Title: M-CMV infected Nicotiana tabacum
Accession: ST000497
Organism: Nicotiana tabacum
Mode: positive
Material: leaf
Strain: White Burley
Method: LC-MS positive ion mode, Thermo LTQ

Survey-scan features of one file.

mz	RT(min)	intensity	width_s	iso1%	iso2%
742.6	5.97	2.4e4	5	68	-
891.8	5.97	2.4e4	9	-	-
818.6	5.97	2.3e4	3	-	-
660.1	5.97	1.9e4	3	-	-
957.7	5.97	1.8e4	3	47	-
820.8	5.97	1.5e4	3	-	-
902.5	5.97	1.5e4	2	-	-
642.7	5.97	1.4e4	5	-	-
169.1	5.97	1.4e4	5	-	-
993.5	5.97	1.2e4	6	-	-
911.4	5.97	1.1e4	5	-	-
307.5	5.97	1.1e4	2	-	-
536.4	5.98	1.5e4	3	-	-
165.0	5.98	1.4e4	13	-	-
865.3	5.99	5.2e4	3	62	-
688.5	5.99	2.4e4	5	53	-
684.7	5.99	1.7e4	2	-	-
287.2	5.99	1.2e4	4	-	-
865.6	5.99	3.4e4	3	-	-
690.6	5.99	1.5e4	3	-	-
288.3	5.99	1.0e4	5	-	-
413.5	6.00	5.8e4	2	32	-
310.5	6.00	3.0e4	2	-	-
757.9	6.01	1.2e4	7	-	-
933.8	6.01	2.8e4	5	-	-
932.7	6.01	1.6e4	5	-	-
585.7	6.01	1.5e4	1	51	-
371.3	6.02	2.6e4	2	-	-
788.9	6.02	2.1e4	5	-	-
393.4	6.02	2.1e4	3	-	-
693.7	6.02	1.9e4	2	-	-
864.3	6.02	1.4e4	2	-	-
859.6	6.02	1.0e4	4	-	-
777.9	6.03	5.6e4	5	-	-
696.7	6.03	5.1e4	3	51	-
591.6	6.03	4.1e4	2	53	-
942.9	6.03	1.7e4	2	87	-
844.3	6.03	1.3e4	2	-	-
341.5	6.04	5.1e4	2	-	-
769.7	6.04	3.7e4	4	-	-
449.2	6.04	2.9e4	3	41	-
342.6	6.04	2.2e4	2	-	-
805.3	6.04	2.1e4	3	-	-
832.2	6.04	1.7e4	3	-	-
675.7	6.04	1.3e4	2	-	-
721.9	6.04	1.3e4	4	-	-
517.3	6.04	1.2e4	2	46	-
868.4	6.04	1.2e4	4	-	-
597.7	6.04	1.2e4	5	-	-
734.7	6.04	1.1e4	3	-	-
674.7	6.04	1.1e4	4	-	-
579.0	6.04	1.1e4	3	-	-
658.5	6.05	3.3e4	3	-	-
303.6	6.05	3.1e4	3	-	-
943.5	6.05	1.5e4	3	-	-
443.5	6.05	1.5e4	4	-	-
867.1	6.05	1.4e4	4	-	-
774.4	6.05	1.2e4	4	-	-
835.1	6.05	1.1e4	2	-	-
817.9	6.05	1.1e4	4	-	-
603.5	6.05	1.1e4	4	-	-
628.4	6.06	3.3e4	5	59	-
844.6	6.06	1.8e4	3	66	-
648.6	6.06	1.2e4	3	-	-
861.7	6.06	1.2e4	2	-	-
807.6	6.06	1.1e4	3	-	-
324.4	6.06	1.0e4	6	-	-
782.6	6.06	4.1e4	6	-	-
822.7	6.06	1.9e4	6	-	-
884.6	6.06	1.6e4	16	-	-
977.1	6.06	1.6e4	4	-	-
206.1	6.06	1.5e4	4	-	-
602.5	6.06	1.5e4	4	-	-
821.8	6.06	1.5e4	4	-	-
948.8	6.06	1.1e4	6	-	-
892.7	6.06	1.1e4	3	-	-
295.1	6.06	1.0e4	3	-	-
638.4	6.07	2.1e4	6	-	-
778.9	6.07	2.1e4	3	-	-
819.7	6.07	1.9e4	3	-	-
820.8	6.07	1.7e4	4	-	-
827.8	6.07	1.5e4	3	-	-
854.6	6.07	1.5e4	3	-	-
647.7	6.07	1.3e4	2	-	-
739.9	6.07	1.3e4	3	-	-
938.6	6.07	1.3e4	4	-	-
643.8	6.07	1.2e4	3	-	-
748.9	6.07	1.1e4	5	-	-
817.3	6.08	3.5e4	2	51	-
639.6	6.08	3.3e4	3	-	-
850.0	6.08	2.8e4	4	78	-
336.5	6.08	2.5e4	2	-	-
937.0	6.08	1.6e4	2	-	-
868.9	6.08	1.4e4	3	-	-
973.7	6.08	1.3e4	4	-	-
950.8	6.08	1.3e4	3	-	-
997.9	6.08	1.3e4	3	-	-
193.0	6.08	1.1e4	3	-	-
358.5	6.08	1.1e4	3	-	-
859.9	6.08	1.0e4	6	-	-
909.8	6.08	4.0e4	4	38	-
851.8	6.08	3.2e4	2	50	-
876.9	6.08	2.7e4	3	49	-
619.8	6.08	2.6e4	3	-	-
792.8	6.08	2.4e4	4	-	-
929.9	6.08	2.3e4	3	-	-
894.7	6.08	2.0e4	3	-	-
939.1	6.08	2.0e4	3	-	-
209.3	6.08	2.0e4	4	-	-
924.7	6.08	2.0e4	4	84	-
915.7	6.08	1.9e4	13	-	-
848.7	6.08	1.6e4	4	-	-
194.9	6.08	1.6e4	3	-	-
873.8	6.08	1.6e4	3	-	-
617.8	6.08	1.6e4	3	62	-
840.8	6.08	1.5e4	5	-	-
781.9	6.08	1.5e4	3	-	-
761.7	6.08	1.3e4	6	-	-
337.5	6.08	1.3e4	3	-	-
764.0	6.08	1.3e4	3	68	-
898.8	6.08	1.2e4	2	-	-
790.8	6.08	1.2e4	4	-	-
857.3	6.08	1.1e4	8	-	-
989.6	6.08	1.1e4	2	85	-
691.2	6.08	1.0e4	4	-	-
640.5	6.09	5.4e4	3	47	-
683.7	6.09	4.7e4	5	-	-
908.6	6.09	4.1e4	2	-	-
907.7	6.09	3.5e4	5	-	-
951.8	6.09	3.5e4	3	67	-
742.5	6.09	3.2e4	2	-	-
878.7	6.09	2.6e4	2	-	-
978.7	6.09	2.6e4	6	-	-
882.8	6.09	2.6e4	3	-	-
849.8	6.09	2.6e4	4	-	-
917.7	6.09	2.4e4	6	70	-
931.0	6.09	2.3e4	2	-	-
783.7	6.09	2.3e4	6	-	-
862.2	6.09	2.2e4	4	-	-
919.8	6.09	2.1e4	12	-	-
645.7	6.09	1.9e4	2	64	-
836.6	6.09	1.9e4	3	83	-
786.7	6.09	1.8e4	4	-	-
846.8	6.09	1.7e4	1	-	-
855.8	6.09	1.7e4	4	-	-
766.9	6.09	1.6e4	6	-	-
842.7	6.09	1.6e4	6	-	-
169.1	6.09	1.6e4	3	-	-
835.6	6.09	1.6e4	6	-	-
462.4	6.09	1.6e4	3	-	-
635.7	6.09	1.6e4	5	-	-
983.7	6.09	1.5e4	4	-	-
208.2	6.09	1.5e4	6	-	-
845.9	6.09	1.4e4	9	-	-
532.5	6.09	1.4e4	3	-	-
717.7	6.09	1.4e4	2	-	-
993.1	6.09	1.3e4	3	-	-
899.8	6.09	1.3e4	4	-	-
286.9	6.09	1.3e4	4	-	-
665.5	6.09	1.3e4	6	-	-
348.0	6.09	1.2e4	4	-	-
680.2	6.09	1.2e4	3	-	-
606.6	6.09	1.2e4	2	-	-
964.8	6.09	1.1e4	6	-	-
975.8	6.09	1.0e4	9	-	-
923.9	6.10	2.9e4	4	49	-
977.8	6.10	2.9e4	4	42	-
880.6	6.10	2.6e4	3	-	-
902.9	6.10	2.1e4	7	-	-
888.8	6.10	1.9e4	5	-	-
865.8	6.10	1.9e4	3	-	-
830.7	6.10	1.8e4	7	-	-
829.8	6.10	1.8e4	6	-	-
857.9	6.10	1.4e4	8	-	-
947.6	6.10	1.3e4	4	-	-
859.0	6.10	1.3e4	5	-	-
694.8	6.10	1.3e4	6	-	-
759.8	6.10	1.3e4	8	-	-
928.8	6.10	1.2e4	5	-	-
900.8	6.10	1.2e4	5	-	-
685.5	6.10	1.2e4	5	-	-
946.9	6.10	1.1e4	14	-	-
972.7	6.10	1.0e4	9	-	-
911.9	6.11	1.6e4	9	-	-
376.6	6.11	1.6e4	1	-	-
862.8	6.11	3.1e4	2	-	-
453.9	6.11	3.0e4	3	-	-
695.2	6.11	2.5e4	2	58	-
829.0	6.11	2.0e4	4	-	-
873.2	6.11	1.9e4	1	-	-
459.4	6.11	1.8e4	3	-	-
485.4	6.11	1.8e4	3	-	-
620.7	6.11	1.6e4	4	-	-
787.4	6.11	1.5e4	2	-	-
266.2	6.11	1.3e4	3	-	-
379.4	6.11	1.1e4	11	-	-
900.1	6.11	1.0e4	3	-	-
696.6	6.12	4.0e4	4	32	-
454.3	6.12	3.3e4	3	24	-
433.5	6.12	2.7e4	2	-	-
